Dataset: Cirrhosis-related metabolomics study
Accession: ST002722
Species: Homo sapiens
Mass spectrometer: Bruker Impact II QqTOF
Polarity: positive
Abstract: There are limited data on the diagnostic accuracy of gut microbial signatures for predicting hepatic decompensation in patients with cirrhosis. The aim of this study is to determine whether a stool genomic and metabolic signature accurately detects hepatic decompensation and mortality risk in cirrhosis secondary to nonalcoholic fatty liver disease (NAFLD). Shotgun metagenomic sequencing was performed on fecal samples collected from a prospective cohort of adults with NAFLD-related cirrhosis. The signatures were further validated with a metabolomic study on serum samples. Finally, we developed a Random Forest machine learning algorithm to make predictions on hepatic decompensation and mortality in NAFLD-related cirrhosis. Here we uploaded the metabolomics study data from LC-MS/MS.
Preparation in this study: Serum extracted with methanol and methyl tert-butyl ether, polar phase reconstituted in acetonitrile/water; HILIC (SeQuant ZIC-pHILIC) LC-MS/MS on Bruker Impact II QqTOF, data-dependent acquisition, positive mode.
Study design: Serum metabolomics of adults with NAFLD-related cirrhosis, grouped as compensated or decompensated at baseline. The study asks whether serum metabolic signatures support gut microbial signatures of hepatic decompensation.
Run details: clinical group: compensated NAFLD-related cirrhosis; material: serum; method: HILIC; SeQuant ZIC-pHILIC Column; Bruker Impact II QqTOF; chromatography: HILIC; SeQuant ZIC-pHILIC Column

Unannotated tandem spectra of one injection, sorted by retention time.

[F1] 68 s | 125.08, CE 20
84.05:100 125.08:52

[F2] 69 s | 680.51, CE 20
663.46:100 664.46:41 607.40:18 608.40:11 665.47:9

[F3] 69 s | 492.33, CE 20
475.31:100 363.18:53 419.24:46 476.31:30 364.18:16 420.25:11 307.12:8 477.31:5 492.33:4 421.25:2

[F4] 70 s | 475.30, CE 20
363.18:100 419.24:71 475.30:61 307.12:38

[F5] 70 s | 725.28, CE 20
475.31:100 419.24:55 363.18:42 476.31:33 420.25:27

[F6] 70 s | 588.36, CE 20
114.07:100 116.07:18

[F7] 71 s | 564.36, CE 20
90.06:100 419.24:77 564.36:70 475.30:68

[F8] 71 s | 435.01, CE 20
119.09:100 135.08:59 120.09:41 416.22:38

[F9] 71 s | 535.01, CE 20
475.31:100 363.18:86 419.24:67

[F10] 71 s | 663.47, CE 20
663.46:100 551.34:70

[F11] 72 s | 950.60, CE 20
475.31:100 476.31:34 419.24:21 950.61:17 473.97:6

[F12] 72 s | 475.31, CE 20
363.18:100 419.24:94 475.31:82 307.11:43 364.18:31 420.25:19 461.25:14

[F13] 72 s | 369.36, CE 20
369.36:100 81.07:33 95.09:30 147.12:30 135.12:25 109.11:24 161.14:22

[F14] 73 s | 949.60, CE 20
475.31:100 949.60:29 476.31:26 419.24:17 477.31:8 473.97:7

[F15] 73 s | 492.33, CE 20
475.31:100 363.18:75 419.24:60 476.31:31 420.25:15 364.18:15 307.12:8 477.31:4 492.33:3 365.18:2

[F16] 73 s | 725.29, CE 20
475.31:100 419.24:54 476.31:31 420.25:28 725.29:19

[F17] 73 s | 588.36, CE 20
114.07:100

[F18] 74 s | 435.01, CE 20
119.09:100

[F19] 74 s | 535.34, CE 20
475.30:100 363.18:50 419.24:40

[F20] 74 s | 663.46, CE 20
663.46:100 607.40:63 551.34:55

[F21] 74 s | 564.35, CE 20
90.06:100 475.30:96

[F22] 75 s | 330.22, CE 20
91.06:100 149.03:41

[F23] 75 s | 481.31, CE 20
369.36:100 463.30:95

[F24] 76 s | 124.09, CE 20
122.10:100

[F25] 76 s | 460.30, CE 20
363.32:100 89.06:68

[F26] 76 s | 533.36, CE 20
475.30:100 419.25:55 363.18:44

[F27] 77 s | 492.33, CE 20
475.30:100 363.18:76 419.24:57 476.31:31 364.18:16 420.25:14 307.12:7 477.31:6 421.25:2

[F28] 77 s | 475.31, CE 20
363.18:100 419.24:58 475.31:53 307.12:29 364.18:25 420.24:19

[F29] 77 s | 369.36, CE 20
369.36:100 107.07:29 95.09:28 147.12:24 161.14:23

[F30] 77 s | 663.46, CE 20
663.46:100 607.41:50

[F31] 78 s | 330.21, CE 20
91.06:100 149.03:55

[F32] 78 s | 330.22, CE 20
91.06:100 149.03:58

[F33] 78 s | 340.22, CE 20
137.00:100 155.01:91 71.09:85

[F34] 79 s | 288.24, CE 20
253.20:100

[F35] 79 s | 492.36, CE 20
475.31:100 363.18:73 419.24:56 476.31:27 420.25:15 364.18:14 307.12:7 477.31:4 492.34:4 421.25:3 365.19:3

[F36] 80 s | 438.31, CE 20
155.02:100 421.28:71 419.26:31

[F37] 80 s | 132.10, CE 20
86.10:100 89.07:42

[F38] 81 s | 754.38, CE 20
288.24:100 271.21:36 388.22:33 290.25:30 289.24:19

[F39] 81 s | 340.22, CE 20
137.00:100

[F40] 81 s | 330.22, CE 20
91.06:100

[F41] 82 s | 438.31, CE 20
155.02:100 421.28:77 419.26:30 422.28:13 267.27:12 109.10:10 71.09:10 265.26:10 95.09:10

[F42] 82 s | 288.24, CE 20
253.20:100 271.21:97 159.12:54

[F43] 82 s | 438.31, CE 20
155.02:100 421.28:77 419.26:24 95.09:18 265.26:16 98.99:14 422.28:14 420.27:12 71.09:12 97.11:10 267.27:10 83.09:8 81.07:8 109.11:8

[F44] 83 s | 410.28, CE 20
393.25:100 155.02:86 394.25:18 95.09:14 239.24:13 109.11:12 71.09:10 85.11:9

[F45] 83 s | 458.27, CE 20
287.24:100 155.02:90 95.09:74

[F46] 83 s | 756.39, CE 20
288.24:100 290.25:50 271.21:48 388.22:46 289.24:26

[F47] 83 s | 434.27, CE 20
155.02:100 419.26:35 421.28:28 95.09:17 265.26:16 119.09:16 263.24:14 98.99:9 420.27:9 417.25:9 81.07:8 135.09:7 67.06:6 71.09:6 135.12:6 247.25:6 109.11:6 97.11:5

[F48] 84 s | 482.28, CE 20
155.02:100 311.24:55 121.11:45

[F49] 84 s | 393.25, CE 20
155.01:100

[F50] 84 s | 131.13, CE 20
86.10:100

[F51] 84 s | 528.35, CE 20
114.07:100 395.34:81

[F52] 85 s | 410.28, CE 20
155.02:100 393.25:95 394.25:22 71.09:14 95.09:14 239.24:13 98.99:12 81.07:9 85.11:8 109.11:7 83.09:6 123.12:5 97.11:5 69.07:4 137.14:3 410.27:3 395.25:3 156.02:2

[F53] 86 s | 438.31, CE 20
155.02:100 421.28:64 419.26:29 422.28:14 265.26:13 95.09:13 71.09:10 267.27:9 85.10:9 98.99:9 420.26:9 81.07:8 109.11:8 97.11:7 83.09:6 123.12:6 111.12:5 156.02:4

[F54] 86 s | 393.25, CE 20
155.02:100 95.09:18 71.09:16 239.25:16

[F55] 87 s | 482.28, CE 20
155.02:100 311.24:65 98.99:35 95.09:34 90.06:32 482.28:30 133.11:29 232.07:29

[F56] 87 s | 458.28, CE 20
287.24:100 155.02:84 441.25:72 289.26:70 443.26:43 269.23:35 121.11:29

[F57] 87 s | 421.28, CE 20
155.02:100 97.11:16 171.14:15 95.09:12 69.07:12

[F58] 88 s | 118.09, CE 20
72.08:100

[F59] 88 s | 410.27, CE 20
155.02:100 393.25:92 394.25:20 71.09:16 98.99:13 95.09:13 239.24:12 85.11:11 109.11:9 83.09:7 81.07:6 123.12:5 97.11:5 99.12:4 156.02:4 69.07:3 395.25:3 240.24:3

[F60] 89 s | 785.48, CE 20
393.25:100 155.02:25 394.25:25 785.48:17 239.24:9
